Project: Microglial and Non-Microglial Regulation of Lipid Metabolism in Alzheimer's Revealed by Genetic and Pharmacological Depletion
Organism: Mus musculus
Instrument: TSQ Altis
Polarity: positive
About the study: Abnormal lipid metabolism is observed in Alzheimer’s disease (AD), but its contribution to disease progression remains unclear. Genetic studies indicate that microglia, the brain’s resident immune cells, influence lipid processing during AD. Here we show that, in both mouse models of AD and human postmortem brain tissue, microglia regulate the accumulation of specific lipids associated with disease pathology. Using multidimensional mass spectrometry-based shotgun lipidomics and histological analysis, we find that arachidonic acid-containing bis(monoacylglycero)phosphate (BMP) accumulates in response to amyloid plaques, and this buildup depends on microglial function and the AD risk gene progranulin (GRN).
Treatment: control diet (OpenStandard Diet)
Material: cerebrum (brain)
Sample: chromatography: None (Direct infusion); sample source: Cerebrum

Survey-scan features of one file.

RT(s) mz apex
4 548.5 2.3e5
4 494.3 1.7e5
4 273.1 1.4e5
4 434.7 1.1e5
4 303.1 1.1e5
4 514.3 1.1e5
4 272.2 9.7e4
4 351.2 9.1e4
4 248.2 5.7e4
4 274.1 5.3e4
4 523.8 5.2e4
4 448.0 1.8e4
4 462.0 1.4e4
4 241.5 1.2e4
5 397.1 9.8e5
5 365.1 7.7e5
5 228.2 6.9e5
5 279.0 6.8e5
5 449.3 6.1e5
5 384.2 4.4e5
5 537.2 4.2e5
5 440.3 3.7e5
5 441.2 3.7e5
5 215.2 3.2e5
5 572.5 3.2e5
5 559.4 3.1e5
5 487.2 2.4e5
5 216.1 2.2e5
5 327.1 2.2e5
5 544.4 1.9e5
5 359.2 1.8e5
5 469.2 1.8e5
5 396.3 1.7e5
5 506.2 1.6e5
5 249.1 1.4e5
5 567.4 1.3e5
5 364.3 1.1e5
5 325.2 1.1e5
5 211.1 8.0e4
5 257.1 6.5e4
5 324.3 5.2e4
5 266.1 4.8e4
5 318.1 4.2e4
5 584.3 3.9e4
5 218.0 1.9e4
5 224.0 1.8e4
5 238.2 1.6e4
6 337.1 1.6e6
6 546.4 6.6e5
6 457.2 5.5e5
6 545.5 3.8e5
6 394.2 2.7e5
6 456.4 2.5e5
6 393.3 2.4e5
6 575.3 2.3e5
6 284.2 2.0e5
6 283.2 1.3e5
6 505.4 1.1e5
6 227.2 9.9e4
6 464.3 8.9e4
6 212.1 8.5e4
6 510.3 8.3e4
6 516.4 6.6e4
6 258.1 5.7e4
6 517.4 5.1e4
6 331.1 5.1e4
6 220.1 4.7e4
6 466.7 4.5e4
6 428.2 3.0e4
6 317.3 2.4e4
6 269.4 8.5e3
6 213.5 7.0e3
6 577.3 5.8e5
6 214.3 5.7e5
6 242.3 4.6e5
6 372.2 4.3e5
6 579.4 3.1e5
6 301.1 2.9e5
6 576.5 2.8e5
6 363.3 2.1e5
6 471.3 2.0e5
6 311.2 2.0e5
6 341.2 1.6e5
6 599.0 1.6e5
6 539.3 1.5e5
6 436.4 9.3e4
6 251.1 9.2e4
6 252.2 7.3e4
6 234.1 5.9e4
6 300.5 5.3e4
6 594.3 4.2e4
6 438.2 4.2e4
6 253.1 4.2e4
6 275.2 3.7e4
6 473.3 3.4e4
6 221.1 3.4e4
6 453.3 3.0e4
6 342.7 2.9e4
6 408.3 1.6e4
6 222.0 1.5e4
6 276.2 1.3e4
6 362.4 8.5e3
6 503.6 7.9e3
7 551.3 1.1e6
7 403.3 9.9e5
7 419.3 3.6e5
7 491.4 2.4e5
7 230.2 2.3e5
7 385.2 1.4e5
7 417.3 1.2e5
7 377.3 1.2e5
7 286.2 1.1e5
7 406.2 1.0e5
7 232.2 1.0e5
7 357.2 9.2e4
7 569.4 8.7e4
7 429.2 8.6e4
7 533.3 8.1e4
7 328.1 6.6e4
7 287.2 5.9e4
7 356.2 5.6e4
7 277.1 5.5e4
7 521.2 5.2e4
7 481.4 4.3e4
7 348.3 3.9e4
7 550.4 3.3e4
7 425.4 2.3e4
7 379.5 6.0e3
7 260.1 5.6e3
8 200.3 1.8e6
8 581.4 9.0e5
8 245.1 3.2e5
8 309.1 2.3e5
8 459.3 2.1e5
8 420.3 1.9e5
8 297.1 1.8e5
8 599.4 1.4e5
8 421.3 1.3e5
8 246.1 1.2e5
8 572.5 1.1e5
8 399.3 1.1e5
8 511.3 1.0e5
8 400.1 7.6e4
8 370.3 6.0e4
8 241.1 5.7e4
8 400.9 4.9e4
8 423.2 4.0e4
8 369.2 3.9e4
8 497.4 3.4e4
8 210.1 2.6e4
8 476.2 1.8e4
9 537.3 6.5e5
9 536.5 4.2e5
9 295.2 3.9e5
9 443.2 3.0e5
9 373.1 2.8e5
9 433.2 1.8e5
9 398.2 1.5e5
9 455.2 1.4e5
9 267.2 1.3e5
9 477.4 1.3e5
9 307.2 1.2e5
9 229.1 1.1e5
9 333.1 9.5e4
9 353.1 9.4e4
9 331.1 9.4e4
9 209.1 6.8e4
9 294.2 6.4e4
9 522.4 6.3e4
9 332.1 6.2e4
9 535.3 5.3e4
9 308.1 4.9e4
9 269.1 4.4e4
9 515.3 3.0e4
9 292.9 3.0e4
9 563.4 2.3e4
9 399.5 1.3e4
9 431.6 8.3e3
10 463.3 2.5e6
10 595.4 1.4e6
10 335.1 1.3e6
10 402.2 4.4e5
10 365.2 3.4e5
10 317.1 2.5e5
10 256.3 1.4e5
10 461.3 1.4e5
10 437.3 1.2e5
10 257.0 1.1e5
10 510.4 9.0e4
10 585.3 8.1e4
10 449.4 7.9e4
10 281.2 6.6e4
10 330.2 5.9e4
10 557.4 4.2e4
10 282.2 3.4e4
10 498.3 3.4e4
10 255.1 3.3e4
10 364.3 2.7e4
10 284.3 2.6e4
10 204.2 2.6e4
10 351.2 1.6e4
10 588.6 9.1e3
10 263.1 7.8e3
10 371.1 2.1e6
10 487.3 9.8e5
10 551.4 9.6e5
10 552.4 7.1e5
10 355.1 3.2e5
10 419.3 2.5e5
10 432.3 1.1e5
10 554.3 1.1e5
10 275.2 5.8e4
10 454.4 3.9e4
10 292.2 2.9e4
10 291.2 2.6e4
10 208.1 2.2e4
10 226.2 1.9e4
10 255.3 1.5e4
10 344.5 1.2e4
10 435.1 9.2e3
10 508.4 8.9e3
10 413.4 7.5e3
10 322.1 5.0e3
11 558.4 2.3e5
11 303.2 7.3e4
11 472.2 6.0e4
11 302.3 5.6e4
11 560.5 3.5e4
11 345.2 2.1e4
11 381.4 1.5e4
11 423.6 7.4e3
11 343.3 5.8e3
12 265.1 9.9e4
12 384.1 4.8e4
12 496.2 3.8e4
12 259.2 3.9e3
13 569.3 3.2e5
13 411.3 5.2e4
13 416.1 9.2e3
14 288.1 2.0e4
16 242.2 1.1e5
20 214.2 1.0e7
20 279.0 2.0e6
20 217.1 2.0e6
20 219.1 6.3e5
